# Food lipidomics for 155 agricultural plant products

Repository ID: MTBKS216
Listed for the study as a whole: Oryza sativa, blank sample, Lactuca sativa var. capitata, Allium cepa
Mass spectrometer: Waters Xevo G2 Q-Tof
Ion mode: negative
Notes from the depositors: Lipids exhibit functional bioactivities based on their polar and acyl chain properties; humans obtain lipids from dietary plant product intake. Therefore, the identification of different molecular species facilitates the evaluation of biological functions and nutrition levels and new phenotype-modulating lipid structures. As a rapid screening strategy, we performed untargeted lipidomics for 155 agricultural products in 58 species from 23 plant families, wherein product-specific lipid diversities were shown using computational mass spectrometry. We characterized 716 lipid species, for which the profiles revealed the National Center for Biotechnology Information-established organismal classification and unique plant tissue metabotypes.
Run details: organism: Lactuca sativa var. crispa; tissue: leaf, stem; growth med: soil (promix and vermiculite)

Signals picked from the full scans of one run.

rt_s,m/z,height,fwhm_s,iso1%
323,871.605,4.4e2,4,-
323,1112.519,2.4e2,3,103
323,694.581,1.9e2,3,-
323,823.612,1.6e2,2,-
323,884.636,6.7e2,4,-
323,669.450,5.1e2,6,-
323,857.602,2.1e2,3,-
323,1017.556,1.6e2,4,-
323,1014.541,6.4e2,4,98
323,752.570,5.8e2,3,-
323,858.612,6.2e2,2,-
323,708.516,5.0e2,3,-
323,912.670,4.6e2,5,71
323,1111.536,4.6e2,3,-
323,810.606,3.3e2,5,-
323,741.612,2.3e2,2,50
323,680.612,1.9e2,2,-
324,707.509,6.2e2,4,-
324,795.582,5.2e2,2,-
324,858.626,4.4e2,3,-
324,952.518,4.1e2,2,-
324,914.680,3.3e2,3,-
324,322.719,2.8e2,5,-
324,187.944,1.6e2,3,-
324,798.583,5.6e2,4,-
324,987.527,5.6e2,3,49
324,495.476,5.4e2,5,-
324,844.608,4.1e2,3,-
324,864.661,3.8e2,5,84
324,753.582,3.6e2,1,-
324,841.607,5.6e2,3,-
324,803.571,3.3e2,2,-
324,486.457,2.6e2,1,-
324,983.542,1.7e2,3,-
324,869.615,7.1e2,5,-
324,721.608,3.0e2,3,-
324,187.938,2.6e2,2,-
324,496.472,2.6e2,3,-
324,987.672,2.5e2,2,-
324,806.611,2.0e2,3,-
325,910.653,6.3e2,2,-
325,929.514,4.7e2,3,-
325,734.544,3.7e2,2,-
325,771.616,2.8e2,4,-
325,195.811,2.8e2,1,-
325,219.848,2.0e2,2,-
325,680.629,1.9e2,2,-
325,823.596,3.4e2,2,-
325,144.879,2.7e2,3,-
325,952.505,2.5e2,1,-
325,982.536,1.6e2,2,-
325,177.910,1.6e2,3,-
325,672.477,5.8e2,2,-
325,884.645,5.5e2,2,-
325,182.837,3.1e2,4,-
325,670.450,2.6e2,4,-
325,928.494,2.6e2,2,-
325,159.974,2.5e2,3,-
325,735.566,2.4e2,2,-
325,101.936,1.8e2,3,-
325,496.492,1.6e2,2,-
325,1078.733,3.7e2,4,-
325,927.508,3.6e2,3,-
326,705.589,7.0e2,3,26
326,669.457,5.7e2,3,-
326,709.607,4.7e2,2,-
326,636.591,4.4e2,3,-
326,320.711,3.5e2,1,-
326,740.612,3.4e2,4,-
326,195.806,3.1e2,3,-
326,924.642,2.9e2,3,-
326,781.614,2.4e2,2,-
326,816.568,1.6e2,1,-
326,802.569,4.6e2,2,-
326,738.624,4.1e2,4,-
326,725.606,3.9e2,2,-
326,698.587,3.8e2,2,-
326,752.619,3.3e2,3,-
326,142.879,2.0e2,2,-
326,734.564,7.0e2,1,43
326,705.579,6.3e2,4,-
326,885.626,4.4e2,2,-
326,822.596,4.1e2,2,-
326,675.562,3.4e2,2,-
326,142.883,3.2e2,3,-
326,144.884,2.2e2,5,-
326,893.647,7.2e2,3,-
326,751.623,4.2e2,2,-
326,697.476,4.0e2,4,-
326,857.613,2.6e2,3,-
326,486.463,2.5e2,2,-
327,803.590,5.6e2,2,-
327,755.615,5.0e2,2,67
327,1077.729,4.9e2,4,-
327,854.602,3.2e2,1,-
327,870.624,2.3e2,2,-
327,719.448,1.8e2,1,-
327,784.601,2.9e2,5,-
327,824.595,2.4e2,2,-
328,858.615,6.4e2,1,-
328,197.810,3.3e2,9,-
328,1002.717,1.8e2,2,-
328,974.726,5.7e2,4,98
328,951.503,4.9e2,10,-
328,803.577,4.2e2,2,-
328,195.812,2.8e2,2,-
328,953.529,1.9e2,4,-
328,1014.572,1.9e2,2,-
328,719.463,5.5e2,2,-
328,996.585,3.5e2,8,-
328,767.629,5.6e2,2,-
328,1000.738,5.4e2,9,75
328,813.634,4.2e2,4,-
328,841.598,1.9e2,3,-
329,884.633,4.8e2,3,-
329,720.462,5.0e2,4,-
329,1061.691,2.6e2,4,-
329,1049.740,2.1e2,4,-
330,987.533,3.0e2,2,-
330,124.054,2.2e2,6,-
330,898.524,1.8e2,3,-
330,409.401,1.7e2,4,-
330,795.584,7.0e2,3,-
330,489.435,3.4e2,4,-
330,810.600,3.3e2,4,-
330,954.653,3.2e2,4,-
330,855.628,3.1e2,3,-
331,1000.569,4.0e2,6,-
331,853.636,2.8e2,4,-
331,1014.556,1.8e2,6,-
332,180.841,6.8e2,8,-
332,695.473,5.9e2,3,-
332,144.878,4.2e2,5,-
332,783.595,3.3e2,5,-
332,981.547,2.3e2,4,-
333,990.492,6.5e2,7,-
333,1005.526,5.5e2,3,-
333,995.566,4.5e2,8,-
333,1073.721,2.0e2,6,-
333,966.558,2.0e2,7,-
334,953.553,3.9e2,7,-
334,1011.582,3.5e2,5,-
334,926.684,2.0e2,4,40
334,1031.550,1.6e2,3,-
334,826.620,6.9e2,5,-
334,989.517,5.9e2,7,-
334,991.557,4.4e2,2,-
334,1015.557,2.0e2,3,-
334,187.946,1.7e2,7,-
334,1028.589,1.6e2,3,-
335,1019.582,1.9e2,6,-
335,769.569,1.8e2,3,-
335,801.617,1.7e2,8,-
335,1049.510,5.6e2,3,-
335,862.659,5.5e2,5,59
335,1006.528,4.9e2,7,-
335,531.444,4.1e2,3,-
335,924.649,3.3e2,6,-
336,869.588,6.0e2,3,-
336,942.559,2.1e2,3,-
336,893.650,7.0e2,5,-
336,704.594,5.0e2,4,-
336,675.587,2.0e2,2,-
337,714.628,6.7e2,3,-
337,873.626,4.6e2,3,-
337,731.611,4.3e2,3,-
337,896.570,2.2e2,6,-
337,691.448,1.9e2,8,-
338,844.620,4.2e2,3,-
338,668.625,3.2e2,3,-
338,637.590,5.5e2,5,-
338,830.608,2.5e2,6,-
338,1053.719,2.4e2,6,-
338,732.626,2.3e2,2,-
338,826.672,2.0e2,3,-
338,811.608,2.0e2,8,-
338,844.635,6.3e2,5,41
338,693.451,5.5e2,7,-
338,887.665,4.4e2,8,-
338,899.657,4.3e2,5,-
338,828.600,4.2e2,7,-
338,697.489,3.9e2,8,-
338,951.522,3.7e2,7,-
338,802.558,3.4e2,2,-
338,624.489,2.2e2,4,-
340,912.675,5.6e2,8,61
340,785.632,4.3e2,6,-
340,820.620,3.8e2,7,-
340,810.602,3.8e2,7,-
340,694.442,3.3e2,8,-
340,874.627,3.3e2,6,-
340,812.642,2.4e2,7,-
340,858.482,2.4e2,5,-
340,750.635,2.1e2,8,-
342,752.639,6.9e2,6,63
342,795.607,5.6e2,6,-
342,794.622,4.7e2,7,-
342,144.883,2.8e2,8,-
342,756.640,2.6e2,7,-
342,821.642,2.2e2,7,-
342,888.689,2.1e2,5,-
342,686.600,2.1e2,6,-
342,821.553,2.1e2,7,-
343,784.610,3.3e2,8,-
343,857.620,2.5e2,9,-
343,815.636,2.4e2,9,-
344,560.478,4.0e2,7,-
344,855.629,2.8e2,8,-
344,831.641,2.3e2,4,-
344,150.066,2.0e2,7,-
345,958.683,5.6e2,2,-
345,1030.684,6.2e2,4,-
345,872.720,3.5e2,8,-
345,134.037,2.8e2,8,-
345,485.287,2.5e2,5,-
346,1031.669,6.6e2,3,-
346,1295.122,2.1e2,3,-
346,861.649,1.9e2,2,-
346,895.671,6.8e2,9,-
346,694.459,3.6e2,3,-
346,1051.742,2.8e2,5,-
346,134.891,1.9e2,2,-
346,699.492,1.9e2,3,-
347,934.701,7.0e2,4,-
347,1125.708,6.2e2,2,69
347,952.511,3.0e2,3,-
347,1187.708,2.6e2,4,-
347,981.717,1.9e2,3,-
347,123.056,2.2e2,3,-
347,1091.736,5.9e2,2,33
347,860.625,3.6e2,4,-
347,1141.730,3.3e2,3,-
347,940.544,2.6e2,2,-
347,831.628,2.2e2,3,-
347,956.737,2.1e2,1,-
347,1031.712,2.0e2,3,-
348,1125.697,5.0e2,5,84
348,1090.719,4.6e2,4,-
348,1142.707,3.7e2,2,-
348,918.729,6.2e2,2,-
348,868.606,4.8e2,5,-
348,144.879,2.6e2,5,-
348,109.038,6.9e2,3,-
348,884.652,5.4e2,4,-
348,1027.723,3.1e2,2,-
348,1066.707,4.3e2,2,-
348,106.041,3.5e2,1,-
348,800.532,3.2e2,2,-
348,320.713,2.6e2,2,-
349,1064.706,7.0e2,5,-
349,1090.732,6.2e2,5,-
349,873.624,5.4e2,1,-
349,859.629,4.1e2,5,-
349,814.618,3.1e2,1,-
349,673.474,2.2e2,3,-
349,860.613,2.5e2,2,-
349,844.623,3.1e2,2,-
349,226.900,2.7e2,2,-
349,884.668,5.5e2,3,-
349,142.881,2.3e2,3,-
350,941.708,6.0e2,5,-
350,859.645,5.9e2,2,-
350,1069.724,4.8e2,3,-
350,873.638,4.1e2,2,-
350,698.647,2.8e2,2,-
350,934.617,2.0e2,2,-
350,888.663,3.2e2,3,-
350,1132.702,2.6e2,3,-
350,556.512,4.9e2,2,-
350,796.619,2.6e2,2,-
350,802.551,2.4e2,6,-
350,771.654,2.0e2,1,-
350,939.547,5.3e2,1,-
350,1007.733,5.2e2,2,-
350,900.674,3.8e2,2,-
350,899.645,3.7e2,4,-
350,770.653,2.0e2,2,-
350,874.650,1.7e2,2,-
350,101.934,1.6e2,3,-
351,180.842,4.5e2,2,-
351,485.285,3.1e2,3,-
351,799.625,2.4e2,2,-
351,940.709,6.8e2,2,-
351,1081.750,4.4e2,2,-
351,158.976,6.4e2,13,-
351,771.643,5.8e2,4,-
351,774.624,3.4e2,1,-
351,715.622,2.4e2,2,-
351,1071.712,2.2e2,2,-
351,669.451,6.8e2,6,-
351,844.615,5.2e2,4,-
351,699.639,4.8e2,1,-
351,1074.753,4.6e2,2,-
351,849.618,4.1e2,3,-
351,735.555,2.8e2,4,-
352,766.674,6.1e2,2,-
352,768.656,5.6e2,2,-
352,847.611,4.7e2,2,-
352,939.531,4.3e2,3,-
352,1131.731,3.9e2,2,-
352,722.622,2.9e2,3,-
352,800.615,5.1e2,3,-
352,672.466,4.9e2,6,-
352,890.689,3.3e2,2,-
352,913.666,4.6e2,7,-
352,860.639,2.6e2,2,-
352,197.812,1.8e2,3,-
353,940.689,6.4e2,2,-
353,862.498,1.7e2,2,-
353,847.606,5.6e2,2,-
353,812.604,5.4e2,2,-
353,868.616,3.3e2,10,-
353,772.638,2.8e2,2,-
353,142.889,2.1e2,3,-
353,752.653,2.1e2,4,-
353,106.040,1.9e2,3,-
353,575.501,1.9e2,3,-
353,180.840,6.1e2,13,-
353,938.536,5.2e2,2,-
353,782.606,4.5e2,3,-
353,684.648,4.3e2,3,-
353,952.537,2.5e2,2,-
353,673.492,1.7e2,3,-
354,855.611,5.4e2,8,-
354,670.451,2.7e2,5,-
354,716.632,1.9e2,2,-
354,750.658,3.3e2,5,-
354,848.620,2.6e2,4,-
354,127.050,1.7e2,2,-
354,953.513,1.6e2,2,-
355,696.462,4.2e2,7,-
355,798.603,3.4e2,6,-
355,724.643,2.2e2,5,-
355,110.036,2.0e2,3,-
355,748.664,5.6e2,3,-
355,778.640,3.5e2,3,-
355,134.036,2.3e2,3,-
356,665.624,5.4e2,5,-
356,938.553,2.6e2,5,-
356,854.624,4.9e2,5,-
356,856.615,3.9e2,6,-
356,187.941,2.7e2,2,-
356,925.676,2.1e2,5,-
356,613.532,1.9e2,5,-
357,749.659,4.0e2,5,-
357,792.607,2.1e2,7,-
357,779.665,1.7e2,3,-
358,793.608,2.6e2,2,-
358,935.631,2.3e2,4,-
358,877.644,1.9e2,7,-
358,691.440,1.6e2,5,-
358,1222.834,1.6e2,4,-
358,897.670,2.9e2,8,-
358,882.681,2.4e2,4,-
359,650.495,6.1e2,7,-
359,1054.776,3.4e2,4,-
359,888.673,2.9e2,11,-
359,899.658,2.4e2,6,-
359,144.880,1.7e2,5,-
360,137.007,2.6e2,5,-
360,938.529,4.4e2,5,-
360,926.675,3.0e2,8,-
360,852.654,2.8e2,7,-
360,984.755,2.7e2,5,-
360,835.632,2.0e2,7,-
361,1053.768,5.6e2,6,-
361,884.581,2.7e2,5,-
362,924.598,6.4e2,4,-
362,515.501,2.2e2,6,-
362,861.635,2.1e2,4,-
364,517.464,5.7e2,4,-
364,505.464,1.9e2,3,-
364,672.466,3.8e2,10,-
364,902.631,2.0e2,4,-
365,842.588,5.5e2,12,-
365,938.547,4.4e2,9,-
365,888.665,3.8e2,4,-
366,872.562,6.7e2,5,-
366,705.615,2.5e2,4,-
366,913.681,2.2e2,5,-
366,696.458,2.1e2,5,-
366,861.657,2.0e2,2,-
366,802.547,1.8e2,3,-
366,814.622,1.7e2,4,-
367,732.622,3.5e2,2,-
367,868.603,2.5e2,5,-
367,320.715,2.1e2,5,-
367,134.031,1.7e2,3,-
367,703.625,3.9e2,6,-
367,759.655,2.0e2,4,-
368,704.609,6.1e2,1,-
368,954.717,1.8e2,3,-
368,951.502,4.1e2,2,-
368,697.478,3.6e2,7,-
368,197.808,3.4e2,2,-
368,505.469,3.2e2,2,-
368,124.052,2.1e2,1,-
368,814.553,1.7e2,2,-
368,125.037,1.6e2,4,-
368,886.679,3.5e2,4,-
